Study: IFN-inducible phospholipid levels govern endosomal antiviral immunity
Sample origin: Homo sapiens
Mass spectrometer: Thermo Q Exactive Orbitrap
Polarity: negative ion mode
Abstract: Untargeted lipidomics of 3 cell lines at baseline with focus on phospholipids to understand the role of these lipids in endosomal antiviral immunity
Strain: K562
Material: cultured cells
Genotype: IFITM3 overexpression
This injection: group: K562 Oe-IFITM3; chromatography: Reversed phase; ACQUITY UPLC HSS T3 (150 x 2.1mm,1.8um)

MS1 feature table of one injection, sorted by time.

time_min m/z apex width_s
1.13 687.009 3.2e6 8
1.13 523.003 3.1e6 9
1.13 403.001 3.0e6 8
1.13 1043.054 2.8e6 5
1.13 895.022 2.7e6 6
1.13 1029.039 2.1e6 6
1.13 799.003 2.1e6 6
1.13 977.025 1.6e6 6
1.13 1111.042 1.2e6 5
1.13 1125.058 1.2e6 5
1.13 1059.030 9.3e5 5
1.13 774.958 5.9e5 5
1.13 1193.046 5.3e5 5
1.13 856.962 5.0e5 5
1.13 1097.027 4.8e5 5
1.13 872.977 4.2e5 5
1.13 1034.982 3.9e5 5
1.13 1042.973 3.6e5 6
1.13 906.033 2.8e5 5
1.13 481.984 2.6e5 7
1.13 903.010 2.2e5 5
1.13 169.302 1.6e5 8
1.15 605.006 3.1e6 9
1.15 634.996 2.6e6 8
1.15 716.999 2.5e6 6
1.15 552.992 2.3e6 8
1.15 769.013 2.0e6 8
1.15 851.016 1.7e6 8
1.15 881.006 1.5e6 6
1.15 470.989 1.4e6 8
1.15 933.020 1.4e6 6
1.15 320.998 1.2e6 8
1.15 963.009 1.0e6 5
1.15 388.986 9.4e5 8
1.15 1015.023 8.3e5 7
1.15 866.990 6.4e5 7
1.15 784.987 6.1e5 7
1.15 1045.013 6.1e5 5
1.15 948.993 5.6e5 7
1.15 746.991 4.7e5 5
1.15 582.982 3.2e5 7
1.15 664.986 3.2e5 5
1.15 500.979 3.0e5 5
1.15 896.979 2.9e5 5
1.15 732.975 2.3e5 5
1.17 440.999 2.6e6 10
1.17 358.996 2.5e6 10
1.17 702.984 7.5e5 8
1.17 672.994 7.4e5 8
1.17 620.980 7.2e5 7
1.17 610.971 6.9e5 9
1.17 538.977 6.5e5 9
1.17 754.999 4.5e5 7
1.17 156.990 4.0e5 9
1.17 837.003 3.8e5 7
1.17 919.006 3.6e5 5
1.17 306.982 3.2e5 8
1.17 456.974 3.0e5 8
1.17 544.943 2.5e5 8
1.17 656.999 2.4e5 8
1.17 739.002 2.1e5 7
1.17 1001.009 1.9e5 5
1.17 568.967 1.8e5 7
1.17 574.995 1.8e5 7
1.17 852.972 1.8e5 5
1.17 626.944 1.6e5 5
1.17 399.981 1.6e5 7
1.17 648.927 1.2e5 4
1.20 282.959 2.7e6 13
1.20 276.992 1.4e6 10
1.20 350.946 8.7e5 12
1.20 432.950 7.6e5 12
1.20 590.990 7.2e5 9
1.20 508.987 6.5e5 9
1.20 514.953 6.0e5 10
1.20 426.983 5.5e5 7
1.20 596.955 4.1e5 9
1.20 194.988 3.1e5 10
1.20 462.940 2.8e5 9
1.20 427.020 2.5e5 5
1.20 380.936 2.3e5 11
1.20 642.983 2.2e5 4
1.20 686.926 2.1e5 7
1.20 374.970 2.1e5 5
1.20 536.935 1.9e5 7
1.20 606.965 1.9e5 5
1.20 530.927 1.8e5 4
1.20 158.975 1.6e5 7
1.20 724.987 1.6e5 8
1.20 576.975 1.5e5 4
1.20 524.961 1.4e5 4
1.20 560.979 1.4e5 4
1.20 492.992 1.4e5 4
1.20 634.912 1.3e5 4
1.20 410.989 1.3e5 5
1.20 582.940 1.3e5 7
1.20 506.903 8.6e4 5
1.22 268.943 1.0e6 8
1.22 344.980 3.8e5 7
1.22 345.017 2.8e5 7
